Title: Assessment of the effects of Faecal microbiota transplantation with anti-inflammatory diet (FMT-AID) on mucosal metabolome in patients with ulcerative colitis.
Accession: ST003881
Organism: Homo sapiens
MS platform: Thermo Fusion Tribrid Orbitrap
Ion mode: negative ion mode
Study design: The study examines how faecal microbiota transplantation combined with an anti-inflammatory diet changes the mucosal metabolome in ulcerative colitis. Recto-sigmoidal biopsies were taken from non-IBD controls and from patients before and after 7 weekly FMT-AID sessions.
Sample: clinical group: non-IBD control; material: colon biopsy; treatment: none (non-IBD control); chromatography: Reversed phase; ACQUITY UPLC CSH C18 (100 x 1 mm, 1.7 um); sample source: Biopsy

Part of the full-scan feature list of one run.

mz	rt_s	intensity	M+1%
283.9028	778	1.8e4	-
251.8223	778	1.4e4	-
125.8730	780	1.9e5	-
157.8628	780	1.3e5	-
193.8155	780	4.9e4	-
127.8701	782	1.2e5	-
122.8940	782	1.2e5	-
177.8446	782	8.0e4	-
203.8443	782	7.3e4	-
158.8466	782	3.0e4	-
208.8371	782	2.7e4	-
129.8671	782	1.6e4	-
164.8360	783	1.5e5	-
201.8020	783	1.1e5	-
256.8221	783	6.1e4	-
253.8269	783	5.9e4	-
196.8113	783	1.9e4	-
301.8266	783	1.4e4	-
161.8497	785	1.0e5	-
315.8335	785	7.4e4	-
159.8599	785	6.9e4	-
258.8191	785	6.2e4	-
261.8134	785	3.8e4	-
211.8308	785	3.7e4	-
165.8438	785	2.7e4	-
141.8679	785	1.9e4	-
166.8330	785	1.4e4	-
163.8467	787	9.0e4	-
221.8516	787	6.6e4	25
260.8162	787	2.0e4	-
225.8458	787	2.0e4	-
477.5663	787	1.9e4	-
156.9157	789	1.7e4	-
220.8555	789	1.6e4	-
143.8650	789	1.3e4	-
223.8488	794	6.3e4	-
138.9067	794	1.5e4	-
231.8537	796	1.5e4	-
299.8291	796	1.4e4	-
410.8129	796	1.3e4	-
176.9005	799	1.3e4	-
91.0051	801	1.7e4	-
146.9828	801	1.4e4	-
171.8316	803	2.6e4	-
205.9358	818	3.4e4	-
149.0647	820	1.4e4	-
267.0730	823	2.2e4	-
91.0049	832	1.8e4	-
